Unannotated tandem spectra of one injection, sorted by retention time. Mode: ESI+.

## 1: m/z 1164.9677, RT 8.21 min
86.0957 → 43
136.0751 → 100
198.1238 → 4
226.1180 → 19
1161.2188 → 9

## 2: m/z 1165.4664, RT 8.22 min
86.0958 → 50
136.0750 → 100
226.1181 → 19
407.2643 → 5

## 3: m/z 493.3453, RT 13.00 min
104.1068 → 61
184.0733 → 100
213.0681 → 4
493.3419 → 12

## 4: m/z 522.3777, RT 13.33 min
86.0963 → 3
104.1068 → 12
236.1489 → 100
522.3763 → 69

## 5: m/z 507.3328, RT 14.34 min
104.1065 → 100
124.9991 → 10
184.0729 → 38

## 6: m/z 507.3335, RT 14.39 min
104.1066 → 100
124.9997 → 11
184.0728 → 37

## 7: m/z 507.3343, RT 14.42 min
104.1065 → 100
124.9992 → 12
184.0728 → 37

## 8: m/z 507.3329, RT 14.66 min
104.1065 → 100
124.9993 → 9
184.0730 → 36

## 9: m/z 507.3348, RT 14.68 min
86.0960 → 10
104.1065 → 100
124.9996 → 11
184.0729 → 37

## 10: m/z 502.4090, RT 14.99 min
81.0693 → 3
93.0702 → 3
236.1491 → 100
361.2737 → 18
502.4093 → 47

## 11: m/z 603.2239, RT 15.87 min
93.0691 → 4
221.1553 → 5
498.2045 → 30
527.2071 → 20
603.2231 → 100

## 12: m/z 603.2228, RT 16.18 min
471.2160 → 4
498.2040 → 31
527.2071 → 22
603.2224 → 100

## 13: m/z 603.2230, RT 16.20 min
444.2299 → 4
484.1902 → 5
498.2047 → 29
527.2073 → 20
603.2232 → 100

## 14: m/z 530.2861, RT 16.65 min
103.0384 → 9
236.1484 → 12
389.2679 → 39
515.2437 → 100

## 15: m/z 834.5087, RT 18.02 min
86.0958 → 7
95.0850 → 1
104.1064 → 3
111.0433 → 2
124.9994 → 4
137.0592 → 13
146.9813 → 1
155.0094 → 1
184.0734 → 100
185.0759 → 6
203.1794 → 2
231.1742 → 6
249.1848 → 13
277.1799 → 59
341.3045 → 5
351.2166 → 2
364.2123 → 3
617.4791 → 4
649.5037 → 2
802.4855 → 2
834.5119 → 7

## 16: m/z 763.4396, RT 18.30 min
86.0956 → 4
124.9990 → 4
184.0726 → 100
185.0761 → 5
432.2278 → 7
609.3067 → 1
627.3165 → 14
760.5848 → 3
763.4416 → 1

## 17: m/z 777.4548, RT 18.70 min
86.0958 → 4
184.0728 → 100
196.0729 → 15
446.2439 → 15
641.3318 → 33
774.6353 → 6
777.4564 → 6

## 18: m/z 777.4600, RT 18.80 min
86.0961 → 4
184.0728 → 100
196.0726 → 15
641.3308 → 21

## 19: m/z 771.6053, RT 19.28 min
86.0958 → 5
104.1064 → 1
124.9992 → 4
184.0730 → 100
185.0761 → 10
768.5872 → 4
769.5912 → 5

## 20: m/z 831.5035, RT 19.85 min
81.0692 → 5
104.1063 → 4
184.0726 → 34
255.1484 → 2
285.1601 → 4
414.2157 → 6
432.2278 → 45
584.2982 → 3
609.3065 → 12
627.3160 → 100
831.5042 → 13

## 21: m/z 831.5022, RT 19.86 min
81.0693 → 4
104.1064 → 2
184.0731 → 16
256.1560 → 3
285.1595 → 4
311.1397 → 2
353.1501 → 3
414.2166 → 7
432.2278 → 47
567.2968 → 3
584.2994 → 4
609.3079 → 12
627.3167 → 100
831.5021 → 13

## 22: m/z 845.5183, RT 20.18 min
81.0700 → 5
104.1067 → 2
184.0732 → 15
299.1764 → 4
446.2438 → 43
581.3115 → 3
623.3239 → 10
641.3315 → 100
845.5196 → 17

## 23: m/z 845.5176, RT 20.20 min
81.0696 → 3
184.0723 → 16
299.1756 → 5
446.2436 → 50
598.3135 → 3
623.3220 → 11
641.3311 → 100
845.5170 → 18

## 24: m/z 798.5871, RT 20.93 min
86.0962 → 4
104.1071 → 17
132.1019 → 5
184.0736 → 100
796.6207 → 17
798.5886 → 17

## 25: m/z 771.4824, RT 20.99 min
86.0961 → 4
104.1070 → 28
132.1018 → 9
184.0732 → 100
567.2964 → 29
768.5903 → 2
771.4827 → 33

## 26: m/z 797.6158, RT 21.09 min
104.1071 → 100
132.1021 → 33
184.0738 → 82
472.3641 → 2

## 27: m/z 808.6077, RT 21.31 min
144.1021 → 5
184.0741 → 47
522.3807 → 45
808.6086 → 100

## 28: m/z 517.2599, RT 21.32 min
94.0652 → 4
262.2537 → 30
488.2228 → 12
517.2613 → 100

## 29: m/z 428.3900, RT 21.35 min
81.0698 → 14
95.0853 → 7
105.0701 → 9
109.1012 → 4
147.1174 → 4
165.0928 → 7
428.3898 → 100

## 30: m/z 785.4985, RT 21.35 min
124.9999 → 4
184.0741 → 100
581.3149 → 17
785.4998 → 29

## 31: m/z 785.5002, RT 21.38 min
86.0965 → 4
184.0738 → 100
581.3141 → 13
785.5001 → 20

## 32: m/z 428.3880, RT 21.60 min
81.0701 → 14
95.0858 → 6
147.1168 → 3
165.0911 → 14
428.3899 → 100

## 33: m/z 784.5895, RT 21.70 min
86.0969 → 4
184.0740 → 100
784.6006 → 15

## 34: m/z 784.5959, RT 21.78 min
86.0963 → 3
184.0739 → 100
784.6024 → 18

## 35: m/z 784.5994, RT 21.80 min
86.0968 → 4
184.0738 → 100
236.1514 → 4
784.6021 → 17

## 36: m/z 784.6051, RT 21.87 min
86.0969 → 3
125.0003 → 3
184.0737 → 100
236.1498 → 8
784.6039 → 28

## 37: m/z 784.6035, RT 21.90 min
86.0963 → 3
124.9998 → 3
184.0737 → 100
236.1508 → 9
500.3951 → 4
784.6061 → 29

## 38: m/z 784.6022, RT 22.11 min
86.0967 → 4
125.0005 → 3
184.0737 → 100
236.1501 → 7
784.6037 → 23

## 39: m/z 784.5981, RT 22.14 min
86.0968 → 3
184.0737 → 100
236.1492 → 7
500.3967 → 4
784.6031 → 22

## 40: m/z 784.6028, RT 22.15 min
86.0966 → 4
184.0736 → 100
236.1501 → 6
500.3957 → 5
784.6038 → 25

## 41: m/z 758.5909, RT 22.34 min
86.0963 → 3
184.0734 → 100
236.1492 → 21
474.3795 → 21
520.3630 → 8
758.5912 → 65

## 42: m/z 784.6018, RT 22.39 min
86.0964 → 3
184.0733 → 100
236.1499 → 5
784.6048 → 23

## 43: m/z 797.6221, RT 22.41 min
86.0965 → 4
104.1069 → 28
132.1018 → 9
184.0733 → 100
794.6011 → 3

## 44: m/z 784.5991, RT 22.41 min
86.0960 → 4
184.0733 → 100
236.1498 → 5
784.6034 → 17

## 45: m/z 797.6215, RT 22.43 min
104.1069 → 24
132.1019 → 8
184.0732 → 100
794.6024 → 2

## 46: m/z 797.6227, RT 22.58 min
86.0960 → 4
104.1067 → 14
132.1021 → 4
184.0727 → 100

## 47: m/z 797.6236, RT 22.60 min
104.1066 → 14
132.1017 → 4
184.0729 → 100
794.5977 → 3

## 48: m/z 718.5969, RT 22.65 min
85.0283 → 1
144.1022 → 5
162.1125 → 5
236.1499 → 1
432.3690 → 2
458.3853 → 3
460.4011 → 100
461.4038 → 30
718.5985 → 33

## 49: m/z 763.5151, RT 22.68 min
101.0709 → 96
184.0736 → 100
236.1498 → 3
760.6006 → 7

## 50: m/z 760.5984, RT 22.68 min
101.0708 → 59
184.0735 → 100
236.1500 → 13
474.3804 → 5
758.5927 → 17
760.5996 → 32

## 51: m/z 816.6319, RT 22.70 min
104.1067 → 5
184.0733 → 64
814.6186 → 14
816.6337 → 100

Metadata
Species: Orbicella faveolata
Mass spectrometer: impact II
Preparation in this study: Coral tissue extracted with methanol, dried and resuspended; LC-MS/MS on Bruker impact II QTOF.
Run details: setting: Looe; material: coral tissue extract; time: Fall; treatment: amoxicillin
Data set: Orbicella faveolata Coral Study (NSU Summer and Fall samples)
